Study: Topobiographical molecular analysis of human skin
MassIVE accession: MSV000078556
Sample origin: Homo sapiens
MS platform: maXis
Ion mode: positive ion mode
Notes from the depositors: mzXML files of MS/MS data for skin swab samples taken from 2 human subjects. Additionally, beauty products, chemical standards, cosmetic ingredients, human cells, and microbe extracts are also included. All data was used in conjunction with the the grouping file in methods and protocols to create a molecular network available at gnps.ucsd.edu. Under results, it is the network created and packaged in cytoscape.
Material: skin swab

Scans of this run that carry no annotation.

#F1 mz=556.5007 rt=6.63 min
539.0331:100 540.0337:35 370.9621:21 132.9907:19 176.9861:16 553.0374:16 541.0311:12 220.9810:12 458.4634:9 371.9652:9 257.0626:8 554.0405:8 301.0603:7 509.0390:7

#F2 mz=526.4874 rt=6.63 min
509.0437:100 510.0472:38 326.9680:38 132.9910:21 176.9859:13 220.9826:9 315.0656:9 511.0465:8 327.9744:6 465.0476:5 271.0695:5 264.9782:4 493.9580:4 282.9742:4

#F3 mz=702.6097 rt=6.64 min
685.0240:100 686.0236:38 364.8780:37 132.9912:25 502.9460:22 315.0641:21 604.9926:12 687.0320:11 271.0725:10 176.9845:10 238.9808:10 264.9762:9 220.9817:9 503.9491:8

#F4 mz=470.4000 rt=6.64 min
468.0557:100 451.0416:68 461.5083:65 462.0105:32 463.9850:29 452.0454:19 464.4882:14 282.9740:11 462.5097:11 132.9912:10 176.9870:10 453.0474:10 372.9468:10 361.9663:6

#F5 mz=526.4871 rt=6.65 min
509.2236:100 327.0851:41 510.2277:28 177.0486:20 133.0391:18 221.0588:9 315.1777:9 271.1657:9 511.2269:8 328.0901:7 309.0822:4 239.0645:4 265.0677:3 283.0737:3

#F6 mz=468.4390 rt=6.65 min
451.2031:100 283.0747:28 133.0388:23 452.2047:23 177.0495:18 257.1549:14 301.1661:9 221.0586:9 362.0938:9 265.0673:8 453.2069:7 213.1425:7 407.1927:5 239.0613:4

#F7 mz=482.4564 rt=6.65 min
465.2132:100 283.0741:55 466.2161:28 177.0493:16 133.0383:14 315.1811:6 221.0593:6 467.2150:6 271.1656:5 450.1223:5 284.0765:4 239.0653:4 183.1443:3 195.0534:3

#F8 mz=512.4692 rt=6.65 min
495.2148:100 133.0388:45 327.0828:29 496.2143:22 221.0583:19 177.0486:15 257.1568:12 301.1664:10 509.2251:9 230.0697:8 265.0721:8 283.0700:8 510.2360:8 505.6754:8

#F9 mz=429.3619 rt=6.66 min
177.0496:100 188.0370:59 133.0387:58 144.0247:50 155.0446:46 329.0714:46 221.0599:32 166.0313:31 223.0802:29 146.0425:27 100.9550:26 134.0409:24 309.0781:24 210.0444:22

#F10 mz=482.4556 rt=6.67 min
465.3792:100 283.1754:60 466.3820:28 177.1129:19 133.0866:14 284.1763:11 467.3876:7 271.2621:7 315.2908:6 221.1395:6 239.1472:5 195.1224:4 450.2766:4 377.3256:3

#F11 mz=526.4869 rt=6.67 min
509.4058:100 327.2000:55 510.4092:31 133.0856:14 177.1123:10 315.2892:10 328.2028:10 511.4104:10 221.1379:7 309.1913:5 271.2627:5 329.2052:4 465.3841:4 283.1783:3

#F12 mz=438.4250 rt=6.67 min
421.3540:100 239.1489:68 422.3552:42 133.0859:26 177.1112:15 240.1507:12 221.1371:7 199.1287:7 315.2897:6 423.3590:6 195.1203:5 183.2120:5 265.1589:4 283.1768:3

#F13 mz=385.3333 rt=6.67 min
133.0869:100 177.1145:78 221.1343:47 188.1206:28 155.1050:26 371.2339:26 220.1346:25 263.1505:25 142.0934:24 199.1302:24 263.0530:24 124.0844:23 135.0932:23 145.0186:23

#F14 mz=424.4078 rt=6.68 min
407.3354:100 408.3406:50 239.1482:44 133.0870:40 221.1409:24 177.1104:21 318.1959:20 409.3432:19 257.2494:16 240.1507:15 422.3597:15 199.1218:12 421.3520:12 302.2769:11

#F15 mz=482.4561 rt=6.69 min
465.3798:100 283.1749:52 466.3830:27 133.0858:23 177.1133:14 284.1793:6 271.2632:5 315.2889:4 183.2107:4 221.1401:4 467.3847:4 239.1458:4 316.2948:3 265.1658:3

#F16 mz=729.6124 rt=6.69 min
221.1374:100 177.1122:87 133.0850:71 547.3336:67 265.1655:59 315.2875:55 309.1919:48 271.2644:46 353.2151:36 117.0933:30 131.0728:25 397.2366:24 222.1375:22 183.2096:22

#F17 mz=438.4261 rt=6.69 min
421.3527:100 239.1496:88 422.3567:31 133.0860:29 177.1094:18 240.1521:12 183.2112:7 241.1512:7 221.1395:7 423.3526:6 315.2905:6 199.1265:5 227.2320:4 417.2519:4

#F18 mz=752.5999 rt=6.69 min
748.5668:100 749.5714:81 732.5460:32 750.5769:22 452.7790:21 731.5510:21 605.9301:20 120.0456:19 750.4413:19 177.1134:19 750.6802:19

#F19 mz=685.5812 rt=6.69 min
133.0857:100 177.1122:95 221.1392:87 503.3078:79 265.1665:53 315.2877:50 183.2082:40 309.1926:36 125.1303:33 205.1445:33 397.2471:25 283.1800:24 271.2609:23 227.2368:23

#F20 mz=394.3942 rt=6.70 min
377.3261:100 195.1223:68 378.3295:29 133.0862:21 177.1099:19 196.1258:13 113.1303:11 271.2628:8 183.2109:8 151.0964:7 379.3307:6 221.1388:6 375.2493:5 301.1426:5

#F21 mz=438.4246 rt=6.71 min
421.3521:100 239.1488:98 422.3553:31 133.0850:27 240.1514:17 177.1120:16 423.3548:7 271.2612:7 183.2115:5 195.1191:5 113.1329:5 315.2884:5 117.0904:5 99.1183:4

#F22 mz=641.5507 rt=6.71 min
325.1988:100 337.1040:90 459.2784:49 133.0856:40 177.1125:33 338.1081:25 271.2613:23 221.1383:23 315.2896:18 265.1653:16 183.2095:15 460.2853:15 341.1736:14 326.2040:13

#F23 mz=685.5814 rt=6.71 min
133.0852:100 221.1390:43 177.1116:42 315.2928:40 503.3079:33 271.2633:30 504.3127:28 183.2107:26 265.1656:22 309.1919:21 175.0971:16 134.0861:15 283.1784:14 227.2421:14

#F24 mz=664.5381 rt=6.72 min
365.1362:100 325.1963:71 366.1419:31 661.5184:20 644.4891:16 662.5227:12 326.2012:9 660.5200:9 105.0337:6 163.0744:5 155.0677:5 303.2148:5 367.1512:5 343.1513:5

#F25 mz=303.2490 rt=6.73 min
145.0861:100 146.0889:15 201.1492:13 89.0215:6 173.0824:6 191.0879:5 202.1520:4 111.0622:3 135.0815:3 117.0150:3 99.0067:2 107.0696:2 277.1342:2 91.0315:2

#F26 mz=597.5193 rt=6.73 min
415.2545:100 133.0861:79 177.1119:68 221.1376:38 271.2634:36 315.2908:32 416.2531:28 283.1812:21 183.2116:19 371.2275:16 113.1314:16 227.2384:16 309.1907:15 327.1997:14

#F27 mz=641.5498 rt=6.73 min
337.1028:100 325.1971:89 133.0863:62 459.2793:40 177.1126:37 221.1385:27 338.1085:27 326.2030:26 265.1660:16 183.2112:14 315.2923:14 309.1887:13 327.2040:13 271.2645:12

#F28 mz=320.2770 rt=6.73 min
145.0860:100 201.1477:37 318.2059:22 146.0884:11 303.2148:8 318.7067:8 202.1518:8 117.0180:6 173.0793:5 219.1573:5 191.0357:3 238.1061:3 191.0896:3 247.1516:3

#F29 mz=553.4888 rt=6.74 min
133.0858:100 371.2280:98 177.1116:85 221.1387:51 372.2291:28 315.2868:25 183.2109:24 271.2621:19 327.1982:18 265.1617:18 509.4049:15 283.1758:13 309.1890:13 227.2365:12

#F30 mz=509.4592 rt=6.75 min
327.2013:100 133.0856:77 177.1123:35 221.1375:21 239.1484:20 271.2610:20 328.2046:18 283.1786:17 183.2115:16 315.2877:12 134.0889:9 227.2421:7 465.3752:7 329.2079:7

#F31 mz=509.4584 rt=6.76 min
327.2019:100 133.0865:72 177.1130:57 328.2066:19 221.1375:16 315.2915:14 239.1472:13 271.2635:13 183.2095:9 316.2874:9 127.1512:7 265.1584:7 283.1731:7 131.0712:6

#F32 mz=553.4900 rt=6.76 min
371.2282:100 133.0850:98 177.1119:58 271.2652:44 265.1631:29 221.1400:29 315.2913:25 372.2309:24 183.2102:19 134.0893:15 309.1964:12 327.2008:11 373.2345:11 117.0939:10

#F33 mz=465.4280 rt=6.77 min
283.1747:100 133.0863:62 284.1795:28 177.1132:25 239.1491:19 183.2093:12 127.1480:11 195.1199:11 271.2614:9 89.0596:8 315.2930:7 123.0792:7 222.1360:7 221.1411:7

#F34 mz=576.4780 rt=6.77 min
337.1031:100 261.1112:85 573.4597:54 365.1304:42 133.0847:41 303.6835:26 399.9563:26 556.4321:25 571.3292:25 573.6594:25 196.0838:24 264.1471:24 437.0737:24 514.5606:24

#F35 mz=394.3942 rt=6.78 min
195.1235:100 377.3270:56 133.0863:19 378.3302:17 196.1257:11 177.1122:8 151.0988:4 379.3369:3 127.1494:3 141.1607:2 183.2126:2 134.0896:2

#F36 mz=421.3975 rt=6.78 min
239.1494:100 133.0855:44 240.1547:21 177.1128:16 183.2076:10 377.3222:8 195.1228:5 241.1528:5 151.0985:5 227.2398:5 134.0886:4 178.1170:4 113.1323:4 127.1454:4

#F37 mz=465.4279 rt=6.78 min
283.1766:100 133.0861:62 177.1133:24 284.1776:20 239.1492:12 134.0906:12 195.1238:9 183.2098:8 221.1374:8 285.1788:6 348.1059:6 127.1475:6 421.3436:5 151.0977:5

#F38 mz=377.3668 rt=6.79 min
195.1230:100 177.1127:28 133.0867:19 196.1266:17 151.0997:12 113.1325:9 183.2111:5 107.0698:5 257.2042:4 127.1476:4 340.0626:4 355.2007:4 163.0789:4 105.0306:3

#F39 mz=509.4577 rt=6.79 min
327.2024:100 133.0862:61 177.1114:24 315.2881:19 221.1382:18 239.1493:17 328.2065:16 283.1778:16 465.3765:16 183.2120:12 161.1156:11 271.2604:11 134.0876:10 178.1126:10

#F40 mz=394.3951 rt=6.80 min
195.1230:100 377.3265:68 378.3297:16 133.0864:13 177.1112:11 196.1268:8 151.0953:6 379.3273:3 127.1486:3 107.0696:2 178.1160:2 183.2127:2

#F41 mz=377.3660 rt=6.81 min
195.1226:100 133.0864:36 196.1281:12 177.1145:12 151.0954:7 134.0888:6 183.2126:5 127.1450:5 141.1631:3 374.7957:3 229.1902:3 333.3045:3 274.1405:3 310.2180:3

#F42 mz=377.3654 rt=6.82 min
195.1234:100 133.0860:28 177.1132:20 151.0967:10 196.1258:6 127.1492:6 289.2755:5 307.6843:3 333.3060:3 199.0683:3 354.9119:3 337.1018:3 107.9644:3 178.1157:3

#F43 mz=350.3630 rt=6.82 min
151.0963:100 333.2995:31 133.0854:13 152.0997:12 334.3079:9 183.2139:6 127.1479:5 230.1573:3 227.2390:3 171.0157:3 132.9823:3 141.1633:3 107.0676:2 134.0863:2

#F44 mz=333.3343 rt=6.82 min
149.0592:100 151.0954:49 105.0336:39 150.0632:19 133.0848:15 152.1026:11 127.1489:8 164.9118:8 268.8466:7 288.1742:7 292.6805:7 106.0374:7 216.0707:7 228.1769:7

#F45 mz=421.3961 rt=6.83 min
239.1479:100 133.0880:54 127.1451:23 240.1503:15 177.1141:15 183.2115:10 377.3183:10 239.1935:10 241.1593:9 221.1375:9 151.0920:9 319.6949:7 230.8486:6 195.1217:6

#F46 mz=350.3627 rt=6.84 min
151.0965:100 333.2992:32 152.1011:29 133.0852:21 183.2110:14 153.1007:10 127.1500:10 107.0692:9 231.1447:7 334.3092:7 141.1624:6 348.1129:6 227.2199:5 327.1856:5

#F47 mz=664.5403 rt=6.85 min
365.1360:100 325.1968:94 355.2786:91 366.1406:87 661.5198:79 513.7803:57 644.5016:49 163.1193:47 175.1431:47 337.1062:47 660.5034:47 660.5413:47 129.0681:45 648.8192:45

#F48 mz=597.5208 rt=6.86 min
415.2544:100 133.0864:78 177.1106:73 221.1387:44 315.2904:28 161.1144:24 265.1614:23 271.2607:23 353.2208:19 187.1617:17 553.4257:16 178.1143:15 595.2565:15 227.2400:15

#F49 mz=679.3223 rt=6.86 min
365.1360:100 337.1053:57 366.1384:23 338.1036:14 677.4642:8 367.1385:6 339.1110:4 257.8260:4 364.1325:4 133.0993:4 244.1013:3 323.9534:3 510.1905:3 540.8885:3

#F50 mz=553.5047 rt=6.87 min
371.2259:100 133.0855:91 177.1120:60 239.1501:31 221.1378:26 315.2907:25 372.2307:24 271.2651:22 327.2030:19 183.2091:19 309.1892:18 283.1749:17 465.3685:15 272.2723:13

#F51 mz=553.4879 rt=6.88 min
371.2263:100 133.0854:62 183.2126:33 177.1113:32 265.1646:23 221.1380:22 327.1974:20 271.2644:18 509.4093:16 309.2003:15 283.1768:13 315.2819:13 372.2245:12 266.1671:12

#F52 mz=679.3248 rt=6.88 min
365.1369:100 337.1045:43 366.1364:25 338.1083:14 677.4854:7 367.1459:6 339.1132:4 547.3271:3 613.3217:3 369.1423:3 565.3133:3 565.3701:3 589.3843:3 663.4503:3

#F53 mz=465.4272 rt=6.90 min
283.1747:100 133.0856:73 177.1125:33 284.1763:15 239.1471:13 195.1205:8 240.1538:8 315.2889:8 221.1377:7 183.2116:6 117.0911:6 178.1183:5 271.2571:5 377.3235:5

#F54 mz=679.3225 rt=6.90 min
365.1356:100 337.1051:54 677.4825:27 366.1379:20 338.1087:12 367.1398:5 383.2477:3 245.1430:3 349.8994:3 514.2220:3 420.3322:3 566.4437:3 675.3481:3 341.2584:3

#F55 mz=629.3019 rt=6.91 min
261.1095:100 105.0317:93 337.1048:81 150.0679:67 210.1990:67 338.1069:64 325.1892:62 216.9425:60 255.1832:60 303.1466:55 365.1159:55 382.3571:55 613.5189:55 151.0926:52

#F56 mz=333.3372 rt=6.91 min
149.0597:100 105.0336:38 151.0966:33 133.0840:15 106.0356:10 150.0641:9 209.1137:6 282.1279:6 289.2148:6 325.1426:6 181.8579:6 191.1320:6 146.1026:5 153.1008:5

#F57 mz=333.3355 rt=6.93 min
149.0594:100 151.0963:46 105.0340:25 150.0640:18 152.0984:8 119.0819:6 213.0566:5 106.0374:5 107.0676:5 226.1214:5 294.1177:5 297.0402:5 331.2621:5 133.0883:4

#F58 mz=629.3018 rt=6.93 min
261.1101:100 163.0744:49 627.4599:47 409.1294:43 441.2943:43 338.0995:37 225.1538:34 243.9430:34 400.3738:34 627.2557:34 545.2021:33 236.1102:31 291.1486:31 383.3452:31

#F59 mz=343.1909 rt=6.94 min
163.0755:100 105.0335:41 164.0778:19 240.2340:7 106.0394:4 309.1753:4 341.1154:4 104.9286:4 185.8856:4 251.2319:4 341.2574:2

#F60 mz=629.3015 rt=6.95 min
337.1030:100 261.1137:88 300.1426:48 276.1589:45 338.1115:43 409.3105:42 259.2072:40 525.1726:40 149.0605:36 297.1534:36 348.1168:36 374.2252:36 163.0740:34 244.2102:34

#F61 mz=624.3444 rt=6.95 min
163.0751:100 337.1045:28 105.0328:19 369.1346:18 221.1173:16 311.2504:11 164.0761:11 435.3256:10 426.7811:9 621.4472:9 173.0629:8 207.0632:8 343.1837:8 149.0493:7

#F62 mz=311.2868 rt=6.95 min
309.1473:100 209.1167:57 295.0938:55 171.1381:52 293.2592:52 149.0581:50 241.0545:50 290.1861:48 309.1982:35 309.1248:32

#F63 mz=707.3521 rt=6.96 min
365.1351:100 366.1396:25 367.1408:7 529.4413:6 364.2656:5 133.0902:4 143.0833:4 296.7080:4 703.5405:4 466.0912:4 546.4532:4 167.1047:4 220.1256:4 227.1289:4

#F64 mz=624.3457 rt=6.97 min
163.0757:100 221.1178:30 105.0327:29 369.1324:15 337.1010:12 164.0757:12 621.4334:7 365.1395:6 427.1702:6 243.0959:4 608.2657:4 269.2607:4 257.1370:3 419.3546:3

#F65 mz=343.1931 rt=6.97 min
163.0762:100 105.0340:34 164.0787:12 103.0573:8 240.2247:7 128.0582:6 106.0455:6 137.1319:6 165.0880:6 167.1405:6 231.1779:6 341.2569:6 108.0883:5 147.0341:5

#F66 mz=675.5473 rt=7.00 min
365.1359:100 337.1051:61 366.1393:14 338.1052:4 163.0724:4 133.0861:4 672.5224:3 184.0736:3 344.1623:3 360.1776:3 343.1539:3 673.4002:3 669.9642:2 666.9634:2

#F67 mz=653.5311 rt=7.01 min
337.1039:100 338.1076:27 644.9455:4 365.1358:3 133.0855:3 339.1103:3 221.1382:3 311.2502:2 108.0882:2 177.1136:2 146.0976:2 178.1102:2 340.1223:2

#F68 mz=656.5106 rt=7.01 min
653.9633:100 653.4618:80 654.4617:60 654.9672:27 133.0839:22 338.1053:15 311.2549:12 339.1084:11 365.1329:11 645.9731:11 261.1758:8 416.0466:8 427.3063:8 337.1012:8

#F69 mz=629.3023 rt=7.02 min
623.4368:100 622.9390:75 133.0852:37 327.7583:30 524.8251:28 177.1109:27 221.1093:25 188.1012:24 265.1641:24 623.9332:22 221.1418:22 243.1516:22 516.3151:20 625.4224:20

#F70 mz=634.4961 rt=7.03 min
631.9496:100 632.4526:84 631.4493:72 632.9564:24 337.1084:17 133.0845:16 631.2459:14 632.2368:14 622.9315:12 623.4316:12 625.4304:10 625.9148:10 333.1919:10 624.3256:9

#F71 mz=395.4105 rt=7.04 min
377.3253:100 195.1226:85 145.0999:31 133.0853:30 378.3280:27 159.1185:21 177.1113:20 105.0692:16 107.0862:15 117.0689:14 151.1471:13 147.1175:13 241.1933:12 261.2604:10

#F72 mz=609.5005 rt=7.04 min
163.0755:100 395.3689:65 600.9185:52 133.0854:43 601.4221:42 603.4056:31 221.1161:29 396.3712:28 369.1380:23 601.9258:18 105.0324:18 607.4426:18 602.4298:17 267.1646:16

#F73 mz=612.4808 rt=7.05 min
609.4409:100 609.9384:89 610.4406:40 610.9401:29 133.0861:26 600.9163:26 395.3678:14 601.4194:13 603.4080:10 396.3726:10 144.0815:8 416.8222:7 232.1313:6 337.1052:6

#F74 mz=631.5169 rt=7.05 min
629.2396:100 409.1270:34 261.1100:26 262.1136:12 410.1271:9 628.4820:7 507.2048:7 337.1074:6 187.1455:6 411.1210:6 623.4425:6 629.4992:6 121.9020:5 508.3109:5

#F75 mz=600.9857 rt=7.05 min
365.1365:100 163.0788:23 598.9047:23 598.3910:21 329.3074:18 599.3581:17 443.8625:16 366.1387:15 579.3113:13 261.1091:12 589.3654:12 505.2852:12 593.4073:12 364.1062:11

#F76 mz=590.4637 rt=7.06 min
587.4246:100 587.9260:100 588.4239:85 588.9308:42 133.0837:31 578.9060:26 581.8986:26 579.9193:25 337.1042:17 581.3935:16 377.2162:16 579.4136:15 333.1875:14 177.1105:14

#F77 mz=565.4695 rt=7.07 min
556.8983:100 133.0845:58 557.3992:56 559.3761:40 559.8747:33 177.1105:31 557.9044:31 289.1630:28 562.3829:26 102.0667:23 560.3783:23 329.2953:19 338.1111:19 458.7802:18

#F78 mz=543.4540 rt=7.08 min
534.8873:100 535.3845:55 537.3718:28 535.8856:25 177.1125:19 337.1033:17 133.0859:14 102.0666:14 538.3638:13 436.7657:10 537.8628:10 377.2230:9 439.2485:9 487.3337:9

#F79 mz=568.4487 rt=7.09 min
566.4111:100 565.4121:83 565.9174:79 557.3975:29 556.8956:25 102.0669:21 559.3784:19 133.0853:19 566.9092:18 265.1667:17 377.2150:15 560.3794:14 177.1114:12 457.3032:11

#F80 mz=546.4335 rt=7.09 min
543.8978:100 543.3990:75 544.4024:50 534.8851:47 535.3847:42 537.8633:27 337.1070:20 537.3616:16 535.8872:13 133.0852:10 544.9000:9 177.1125:8 221.1419:8 538.8706:8

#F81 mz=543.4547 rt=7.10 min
534.8828:100 537.3608:85 535.3872:84 133.0867:45 337.1062:32 537.8641:30 535.8897:29 177.1158:24 436.7751:21 538.3643:20 333.1835:15 102.0685:15 285.2778:12 117.0919:12

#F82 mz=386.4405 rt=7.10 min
368.3891:100 350.3800:26 369.3919:21 370.3958:14 338.3777:11 166.0601:11 332.1092:11 227.0640:10 354.2865:10 255.1228:10 286.8055:9 344.0554:9 228.0927:9 229.1238:9

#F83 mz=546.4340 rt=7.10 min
543.9000:100 543.3958:98 534.8802:35 535.3933:32 537.3605:28 133.0871:25 535.8887:24 337.1051:19 537.8645:17 544.4015:15 538.3815:12 540.8930:11 544.8965:11 377.2185:10

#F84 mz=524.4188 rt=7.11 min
521.3848:100 521.8856:100 512.8734:75 513.3735:64 515.3492:60 133.0862:34 522.3864:29 515.8505:27 513.8715:23 516.3472:22 522.8887:14 514.3774:12 365.1337:11 320.6837:10

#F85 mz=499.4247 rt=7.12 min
490.8600:100 491.3624:36 493.3367:29 493.8412:16 133.0857:10 166.0909:5 491.8604:5 492.3598:5 333.1883:4 124.0818:4 384.7430:4 254.1406:4 395.2252:4 494.3380:4

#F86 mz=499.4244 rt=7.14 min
490.8576:100 491.3603:79 493.3359:36 491.8599:24 493.8387:17 392.7470:13 133.0865:10 177.1110:8 285.2825:8 102.0686:7 393.2472:7 494.3439:7 333.1893:7 329.3007:6

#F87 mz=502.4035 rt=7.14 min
499.8746:100 493.3363:75 491.3574:73 490.8604:66 499.3729:56 500.3783:39 491.8583:37 133.0872:32 493.8350:30 500.8766:23 254.1427:17 481.2653:16 494.3363:13 102.0661:12

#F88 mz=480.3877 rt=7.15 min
471.3207:100 469.3476:69 468.8450:65 477.3563:64 471.8213:57 477.8596:39 373.2119:37 472.3242:33 133.0850:30 469.8472:26 478.3607:22 460.8326:16 177.1131:15 199.1249:14

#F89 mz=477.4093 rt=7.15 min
468.8458:100 471.3229:60 469.3467:50 469.8473:31 471.8268:23 373.2112:13 472.3286:11 133.0851:10 362.2221:8 188.0998:7 285.2761:7 362.7185:7 371.2391:7 221.1344:7

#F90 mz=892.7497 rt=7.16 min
875.6349:100 876.6370:52 877.6451:30 133.0847:26 807.6953:20 285.2743:19 291.2231:19 423.3334:18 875.5044:18 469.2681:17 216.0969:16 397.2646:16 448.2248:16 662.4365:16

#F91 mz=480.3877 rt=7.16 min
471.3227:100 471.8233:82 477.3584:59 468.8455:36 469.8505:32 469.3460:30 472.3269:27 477.8594:24 373.2125:23 373.7160:21 460.3311:20 133.0845:19 470.3479:16 478.3607:15
